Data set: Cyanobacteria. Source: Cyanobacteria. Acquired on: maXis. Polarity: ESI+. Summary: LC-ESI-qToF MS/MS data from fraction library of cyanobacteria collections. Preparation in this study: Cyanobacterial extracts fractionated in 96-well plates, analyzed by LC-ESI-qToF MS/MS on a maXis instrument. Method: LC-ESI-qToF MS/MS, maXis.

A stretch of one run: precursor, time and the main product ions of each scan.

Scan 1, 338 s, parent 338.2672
mass/charge	I(rel)
104.996	27
111.080	25
169.095	25
171.113	25
173.102	28
285.969	25
301.212	28
323.198	95
325.904	30
338.267	100

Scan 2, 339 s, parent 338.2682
mass/charge	I(rel)
135.069	26
157.099	22
186.131	24
231.121	28
269.087	24
303.223	23
312.907	32
323.196	100
336.225	33
338.265	97

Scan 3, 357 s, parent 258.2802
mass/charge	I(rel)
147.001	9
155.085	9
167.075	11
216.936	15
234.939	9
236.942	20
248.163	10
256.166	10
256.259	14
258.278	100

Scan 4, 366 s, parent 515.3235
mass/charge	I(rel)
209.104	7
226.949	8
262.074	8
309.082	8
359.027	9
360.888	8
436.709	9
472.823	9
482.970	8
515.318	100

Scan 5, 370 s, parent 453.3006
mass/charge	I(rel)
239.231	8
333.708	8
357.889	8
362.846	8
365.231	8
393.235	8
412.146	8
437.850	8
443.717	9
453.295	100

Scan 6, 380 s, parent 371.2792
mass/charge	I(rel)
169.157	8
179.908	8
261.263	9
302.108	9
319.304	10
338.318	13
338.993	8
354.332	9
355.339	12
371.275	100

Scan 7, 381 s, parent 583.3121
mass/charge	I(rel)
107.968	10
136.063	9
209.153	10
221.222	11
262.896	10
440.001	9
452.239	12
458.103	10
515.316	100
516.319	44

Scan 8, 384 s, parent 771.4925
mass/charge	I(rel)
95.085	7
145.101	7
199.090	7
295.105	6
380.658	7
394.173	7
467.256	7
566.770	13
769.528	7
771.482	100

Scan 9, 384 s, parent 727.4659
mass/charge	I(rel)
135.044	9
140.957	10
177.134	10
244.129	10
339.158	10
410.280	9
461.256	10
587.315	12
657.394	10
727.456	100

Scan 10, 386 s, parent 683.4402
mass/charge	I(rel)
191.076	11
213.115	10
323.071	11
355.115	10
385.212	10
496.292	13
516.148	11
598.315	10
634.299	10
683.432	100

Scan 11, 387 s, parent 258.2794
mass/charge	I(rel)
136.121	9
179.103	8
202.931	8
206.133	8
223.107	9
229.939	8
236.934	12
237.222	8
256.298	60
258.277	100

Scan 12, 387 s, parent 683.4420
mass/charge	I(rel)
105.985	87
137.066	81
283.162	76
479.189	90
494.795	100
494.826	79
497.311	98
544.765	84
620.371	98
631.380	95

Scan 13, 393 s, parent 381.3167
mass/charge	I(rel)
157.097	33
171.111	15
183.117	13
194.107	18
195.117	14
208.123	11
296.022	11
363.304	100
364.308	50
381.314	11

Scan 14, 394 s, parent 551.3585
mass/charge	I(rel)
271.162	8
283.165	8
369.224	8
377.709	8
397.683	8
454.705	9
465.247	9
504.286	13
532.068	8
551.355	100

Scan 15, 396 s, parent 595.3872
mass/charge	I(rel)
171.060	2
259.092	2
269.071	2
299.119	2
331.168	3
439.692	2
509.268	3
521.703	2
582.064	3
595.381	100

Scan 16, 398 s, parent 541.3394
mass/charge	I(rel)
158.062	2
185.039	3
200.943	2
278.161	3
285.919	2
302.219	2
373.786	2
458.999	2
538.810	2
541.335	100

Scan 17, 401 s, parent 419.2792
mass/charge	I(rel)
127.035	5
216.177	5
239.148	4
278.319	4
293.136	4
319.157	5
401.211	5
417.200	7
417.251	4
419.274	100

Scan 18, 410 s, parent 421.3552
mass/charge	I(rel)
133.085	31
177.111	12
195.118	11
221.137	16
239.147	68
240.151	13
419.185	26
419.276	100
419.751	14
421.350	88

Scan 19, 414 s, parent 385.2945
mass/charge	I(rel)
128.004	8
159.114	8
224.929	11
225.162	8
227.233	9
270.308	9
289.131	8
294.284	8
383.178	25
385.290	100

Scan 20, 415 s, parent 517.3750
mass/charge	I(rel)
289.134	8
302.228	10
320.860	9
328.160	8
363.448	9
479.315	12
507.461	8
515.325	15
515.763	9
517.368	100

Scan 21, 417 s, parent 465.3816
mass/charge	I(rel)
125.134	11
133.084	20
211.026	12
283.177	29
325.276	12
391.216	13
399.307	25
416.192	11
463.301	100
463.779	11

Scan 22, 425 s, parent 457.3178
mass/charge	I(rel)
141.077	8
281.093	7
343.217	7
355.310	8
377.698	8
399.726	9
415.263	8
444.295	8
455.331	21
457.315	100

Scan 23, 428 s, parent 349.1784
mass/charge	I(rel)
190.161	10
239.059	7
251.136	9
263.126	8
270.313	14
291.133	10
301.179	8
329.154	8
346.348	10
349.177	100

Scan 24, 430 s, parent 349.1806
mass/charge	I(rel)
165.112	100
187.028	64
214.913	70
230.894	71
270.303	59
285.229	81
300.898	66
330.697	64
331.186	64
346.663	63

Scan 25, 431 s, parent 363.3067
mass/charge	I(rel)
155.081	4
157.099	20
159.115	8
211.148	3
258.097	3
267.169	3
286.315	4
307.140	3
328.240	3
363.302	100

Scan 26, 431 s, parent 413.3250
mass/charge	I(rel)
247.089	11
260.173	10
282.229	10
285.185	11
317.174	10
337.127	10
397.389	11
411.310	15
411.361	11
413.322	100

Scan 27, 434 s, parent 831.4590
mass/charge	I(rel)
194.059	16
315.109	49
319.124	17
347.197	16
371.208	14
425.176	17
465.210	18
555.236	19
727.383	15
831.451	100

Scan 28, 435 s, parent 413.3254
mass/charge	I(rel)
131.074	3
157.100	3
189.094	3
245.147	3
372.163	4
395.361	4
397.309	3
398.207	3
411.305	6
413.322	100

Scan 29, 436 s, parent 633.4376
mass/charge	I(rel)
111.082	8
286.147	7
286.232	7
307.075	8
402.269	10
413.172	8
630.400	7
631.403	12
631.446	11
633.432	100

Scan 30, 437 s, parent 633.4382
mass/charge	I(rel)
117.074	7
153.049	7
337.288	9
361.296	7
367.161	6
402.161	6
441.300	6
459.292	7
631.413	8
633.433	100

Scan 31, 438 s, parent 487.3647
mass/charge	I(rel)
161.023	4
235.133	4
236.009	4
237.160	4
341.134	4
350.889	5
364.143	4
485.249	26
485.342	7
487.358	100

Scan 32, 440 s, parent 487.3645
mass/charge	I(rel)
130.069	6
142.935	14
142.953	6
162.938	5
267.212	6
342.668	6
366.308	7
407.210	6
485.247	20
487.360	100

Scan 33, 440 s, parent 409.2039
mass/charge	I(rel)
95.088	52
186.925	60
193.194	50
294.104	53
323.207	51
325.092	56
337.163	56
349.199	100
400.222	54
409.198	87

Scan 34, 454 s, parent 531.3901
mass/charge	I(rel)
70.944	11
210.188	11
224.204	12
241.053	13
308.902	12
336.195	13
343.125	12
456.277	11
529.282	19
531.385	100

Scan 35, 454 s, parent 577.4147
mass/charge	I(rel)
175.106	9
349.217	10
351.172	10
397.344	100
398.350	25
413.381	12
415.355	21
416.355	16
440.347	12
575.411	40

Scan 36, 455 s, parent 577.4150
mass/charge	I(rel)
145.058	10
229.188	8
275.075	8
397.345	100
398.347	40
413.363	8
415.355	9
416.368	18
575.411	28
577.408	10

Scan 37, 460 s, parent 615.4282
mass/charge	I(rel)
109.102	8
188.149	7
203.052	8
275.193	7
355.059	7
395.337	8
444.262	7
566.222	8
613.451	8
615.422	100

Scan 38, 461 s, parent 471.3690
mass/charge	I(rel)
187.085	57
206.127	54
269.080	57
299.164	51
327.213	53
394.909	49
405.164	46
430.161	46
449.896	59
469.349	100

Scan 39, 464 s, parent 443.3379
mass/charge	I(rel)
133.982	84
173.058	95
201.106	64
237.151	89
253.196	65
264.927	66
311.071	80
366.334	70
412.185	65
441.291	100

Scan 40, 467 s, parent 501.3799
mass/charge	I(rel)
185.122	6
231.015	7
306.155	5
336.229	6
362.922	5
419.255	6
419.382	6
482.730	6
499.276	5
501.377	100

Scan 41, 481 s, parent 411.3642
mass/charge	I(rel)
145.106	53
175.140	49
221.222	58
254.160	54
333.199	62
371.220	59
397.342	100
398.243	67
409.382	48
411.366	71

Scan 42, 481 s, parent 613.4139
mass/charge	I(rel)
167.066	58
203.050	100
221.009	64
234.897	58
277.172	60
287.239	66
305.181	65
476.843	60
543.279	64
611.384	87

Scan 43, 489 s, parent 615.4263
mass/charge	I(rel)
203.049	19
221.152	12
394.831	12
396.225	12
405.722	15
435.164	14
539.321	12
612.409	18
613.400	20
615.421	100

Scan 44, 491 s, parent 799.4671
mass/charge	I(rel)
301.089	9
373.105	12
489.251	12
561.272	13
575.270	10
632.350	16
633.364	9
753.458	9
781.434	14
799.462	100

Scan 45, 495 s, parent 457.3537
mass/charge	I(rel)
91.051	8
284.991	8
361.263	7
385.169	9
401.208	8
423.759	8
454.214	8
454.736	14
455.241	9
457.348	100

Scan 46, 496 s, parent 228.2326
mass/charge	I(rel)
91.051	8
103.053	7
168.964	8
186.969	8
194.109	7
195.075	7
210.223	11
212.135	8
213.159	10
228.231	100

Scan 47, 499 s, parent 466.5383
mass/charge	I(rel)
166.127	7
169.080	9
224.059	7
242.298	7
343.218	8
383.122	9
386.260	8
386.992	9
434.263	11
466.534	100

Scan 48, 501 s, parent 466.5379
mass/charge	I(rel)
181.093	9
195.031	13
233.190	9
235.090	8
243.949	9
292.091	10
324.674	10
416.709	10
463.732	10
466.533	100

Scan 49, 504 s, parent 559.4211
mass/charge	I(rel)
176.087	11
273.154	9
356.842	9
356.921	10
362.910	12
417.252	9
448.808	9
449.297	11
557.346	13
559.415	100

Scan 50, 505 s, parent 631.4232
mass/charge	I(rel)
209.070	2
221.065	2
226.949	3
266.091	2
443.339	3
469.352	3
498.898	3
628.390	3
629.393	3
631.417	100

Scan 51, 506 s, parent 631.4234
mass/charge	I(rel)
185.068	2
187.117	2
203.050	27
411.357	4
424.900	2
510.106	2
516.266	2
613.405	12
614.418	3
631.417	100

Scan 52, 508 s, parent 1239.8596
mass/charge	I(rel)
203.050	78
204.061	10
226.948	17
411.363	19
412.364	11
429.378	10
613.406	21
614.419	13
631.416	100
632.420	30

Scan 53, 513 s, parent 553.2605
mass/charge	I(rel)
135.051	8
251.183	7
307.149	8
316.169	9
336.854	8
427.796	8
471.151	8
537.432	8
550.315	8
553.258	100

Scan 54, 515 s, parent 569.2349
mass/charge	I(rel)
226.949	9
245.116	9
294.941	10
299.203	10
332.230	10
361.281	13
364.930	9
433.197	10
512.321	10
569.229	100

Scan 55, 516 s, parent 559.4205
mass/charge	I(rel)
117.087	7
185.127	6
187.107	7
285.264	8
372.132	7
380.220	7
427.861	6
443.339	7
500.767	6
559.414	100

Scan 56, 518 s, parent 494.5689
mass/charge	I(rel)
152.968	4
226.949	7
258.884	5
260.106	5
279.823	5
382.833	5
447.784	5
454.693	5
475.367	4
494.564	100

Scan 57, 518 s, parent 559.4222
mass/charge	I(rel)
220.937	14
285.797	9
343.350	8
358.653	8
393.136	8
435.063	8
513.353	8
525.259	10
557.347	8
559.417	100

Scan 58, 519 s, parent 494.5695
mass/charge	I(rel)
157.097	6
224.061	6
226.949	7
288.914	6
292.972	7
337.262	6
355.677	6
429.934	6
465.515	6
494.564	100

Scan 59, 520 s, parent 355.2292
mass/charge	I(rel)
140.983	4
161.129	4
220.934	7
288.913	8
292.682	4
307.696	4
313.299	5
323.386	4
334.195	4
355.225	100

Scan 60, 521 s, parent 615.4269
mass/charge	I(rel)
171.112	10
181.120	10
287.243	9
291.210	12
324.902	10
338.264	9
344.882	9
482.370	10
613.406	20
615.420	100

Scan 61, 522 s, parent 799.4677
mass/charge	I(rel)
466.529	31
468.532	28
519.288	32
633.359	33
672.338	29
673.353	97
674.350	81
715.392	34
755.437	38
799.461	100

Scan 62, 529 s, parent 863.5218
mass/charge	I(rel)
315.106	21
497.305	27
569.329	22
570.328	20
624.380	28
665.380	27
666.382	17
818.469	16
861.495	19
863.511	100

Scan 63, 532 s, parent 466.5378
mass/charge	I(rel)
283.102	4
342.211	4
352.158	4
378.336	4
379.762	4
398.775	4
419.206	4
426.158	4
438.253	4
466.532	100

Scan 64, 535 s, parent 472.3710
mass/charge	I(rel)
191.023	42
226.955	35
365.257	45
392.224	39
399.299	44
399.384	42
415.254	34
457.294	38
469.360	44
472.370	100

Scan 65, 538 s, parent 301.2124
mass/charge	I(rel)
123.120	10
164.152	9
239.232	10
240.237	13
257.246	25
258.249	42
276.257	12
292.185	10
299.148	9
301.210	100

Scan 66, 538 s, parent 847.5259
mass/charge	I(rel)
369.152	9
497.307	21
569.327	13
570.333	9
625.354	14
665.384	11
801.471	13
802.482	13
845.504	16
847.515	100

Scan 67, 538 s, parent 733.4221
mass/charge	I(rel)
313.276	43
491.225	37
497.304	38
560.259	38
591.259	40
648.294	100
678.292	39
704.301	42
729.517	39
731.433	40

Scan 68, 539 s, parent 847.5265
mass/charge	I(rel)
313.204	13
373.200	11
497.305	17
498.305	11
569.329	15
665.386	16
801.477	18
802.470	9
845.500	22
847.516	100

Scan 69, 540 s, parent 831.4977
mass/charge	I(rel)
259.077	24
299.069	27
339.154	46
340.158	15
497.304	20
535.248	19
536.257	14
537.298	28
829.503	22
831.489	100

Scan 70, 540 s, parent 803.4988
mass/charge	I(rel)
313.273	22
314.274	13
493.272	16
551.434	14
566.290	13
675.371	17
676.403	14
800.464	16
801.478	20
803.490	100

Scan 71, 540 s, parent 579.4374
mass/charge	I(rel)
151.105	11
301.209	100
302.215	27
303.219	16
322.217	11
333.257	11
349.205	11
520.248	11
562.358	12
579.432	96

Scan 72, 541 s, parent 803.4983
mass/charge	I(rel)
135.076	10
313.271	16
497.304	13
701.383	10
717.407	17
757.445	15
758.452	12
785.499	15
801.466	14
803.490	100

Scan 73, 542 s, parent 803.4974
mass/charge	I(rel)
313.273	15
405.217	13
493.275	18
545.440	13
643.460	14
677.405	13
717.412	13
718.419	13
801.480	24
803.487	100

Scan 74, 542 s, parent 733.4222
mass/charge	I(rel)
168.085	9
229.059	9
252.877	9
257.152	10
285.115	10
320.199	10
662.386	10
730.423	9
731.445	9
733.414	100

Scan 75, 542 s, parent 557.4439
mass/charge	I(rel)
145.096	12
301.211	100
302.212	40
311.104	7
342.232	9
352.907	7
372.106	8
432.250	9
555.372	13
557.446	18

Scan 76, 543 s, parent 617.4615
mass/charge	I(rel)
192.938	9
195.100	10
241.104	9
293.130	9
377.764	9
507.249	10
591.434	11
615.419	21
615.588	10
617.459	100

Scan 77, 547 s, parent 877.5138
mass/charge	I(rel)
316.117	12
387.917	11
403.184	17
543.296	12
575.281	15
750.415	13
831.469	17
832.471	22
859.506	11
877.503	100

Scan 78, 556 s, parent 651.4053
mass/charge	I(rel)
188.118	8
203.050	11
401.211	8
426.183	7
615.422	50
616.426	25
617.427	12
647.437	8
649.456	8
651.399	100

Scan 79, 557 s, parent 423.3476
mass/charge	I(rel)
179.111	6
232.108	5
281.095	6
288.925	12
313.203	7
373.161	6
382.221	5
413.379	7
420.300	6
423.341	100

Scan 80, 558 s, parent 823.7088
mass/charge	I(rel)
133.064	9
216.927	11
226.950	10
292.900	9
423.342	100
424.342	29
433.358	10
504.417	11
643.472	13
821.461	11

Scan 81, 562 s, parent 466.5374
mass/charge	I(rel)
159.112	2
177.093	2
294.942	2
333.287	3
401.001	2
426.764	3
428.361	2
441.214	2
445.354	3
466.534	100

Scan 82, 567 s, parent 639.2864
mass/charge	I(rel)
421.239	11
422.239	10
451.212	11
466.248	10
537.251	14
552.276	15
561.242	12
579.250	13
637.462	10
639.279	100

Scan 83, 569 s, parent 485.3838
mass/charge	I(rel)
179.191	6
230.084	6
231.069	5
259.172	6
319.016	5
322.024	5
363.225	5
432.266	5
465.185	5
485.378	100

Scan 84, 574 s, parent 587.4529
mass/charge	I(rel)
175.135	6
189.163	8
226.947	9
298.184	6
313.171	10
412.323	6
447.810	7
584.373	8
585.406	29
587.445	100

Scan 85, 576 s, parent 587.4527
mass/charge	I(rel)
96.049	7
191.108	8
201.046	8
313.183	7
314.848	7
327.125	7
362.867	8
584.342	12
585.407	10
587.445	100

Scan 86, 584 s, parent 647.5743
mass/charge	I(rel)
226.950	14
306.891	9
371.189	12
378.896	8
472.110	7
630.091	6
644.770	9
645.424	7
645.492	7
647.569	100

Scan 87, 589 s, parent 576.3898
mass/charge	I(rel)
226.945	10
377.195	8
402.313	8
550.181	8
565.392	10
573.391	11
573.433	8
574.395	8
574.440	11
576.381	100

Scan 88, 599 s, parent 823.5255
mass/charge	I(rel)
269.130	3
277.180	6
349.198	6
350.193	5
393.153	2
405.230	3
497.312	7
567.281	13
569.272	3
823.520	100

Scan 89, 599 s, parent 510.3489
mass/charge	I(rel)
142.937	10
153.050	10
158.959	9
226.956	11
257.302	9
358.338	9
489.265	10
499.848	12
508.576	100
510.342	90

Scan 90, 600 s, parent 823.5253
mass/charge	I(rel)
183.124	2
277.173	3
349.198	4
350.200	4
389.250	2
497.309	7
567.278	6
568.277	3
776.557	2
823.516	100

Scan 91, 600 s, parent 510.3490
mass/charge	I(rel)
226.946	9
243.278	8
270.319	8
271.318	8
318.797	7
343.162	10
488.960	8
492.545	8
508.577	100
510.342	73

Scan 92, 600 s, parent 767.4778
mass/charge	I(rel)
226.949	13
288.915	8
362.918	12
489.244	21
498.902	11
519.286	12
566.899	8
764.440	11
765.461	12
767.468	100

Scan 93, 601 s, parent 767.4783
mass/charge	I(rel)
207.097	24
226.947	32
305.209	31
381.159	24
455.359	24
489.243	100
490.247	24
519.288	66
520.299	36
599.419	27

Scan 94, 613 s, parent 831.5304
mass/charge	I(rel)
315.106	13
497.307	30
498.315	15
569.326	17
663.409	15
703.434	12
785.481	47
786.481	19
813.515	10
831.522	100

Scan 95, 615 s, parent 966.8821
mass/charge	I(rel)
226.951	8
492.545	8
494.561	100
495.294	38
495.566	46
496.294	15
496.569	12
745.436	7
890.893	7
966.873	9

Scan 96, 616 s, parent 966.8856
mass/charge	I(rel)
226.945	15
267.989	8
494.562	100
495.297	37
495.452	8
495.565	36
558.021	7
831.525	9
832.516	9
966.900	7

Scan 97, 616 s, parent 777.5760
mass/charge	I(rel)
226.955	15
242.928	15
306.888	14
313.272	17
375.170	12
430.911	13
475.338	12
655.508	19
688.492	11
775.454	100

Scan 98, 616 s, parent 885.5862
mass/charge	I(rel)
226.947	16
410.468	17
413.263	60
414.271	21
494.561	99
495.295	100
495.562	45
496.299	38
815.540	17
885.584	19

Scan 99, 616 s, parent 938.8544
mass/charge	I(rel)
226.948	26
242.138	13
403.253	13
462.871	13
466.526	100
467.534	33
468.531	15
469.787	13
495.295	16
566.894	15

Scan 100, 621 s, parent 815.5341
mass/charge	I(rel)
172.113	41
226.949	51
243.940	35
351.205	29
456.831	29
497.306	100
589.442	54
757.115	32
813.566	50
814.030	32
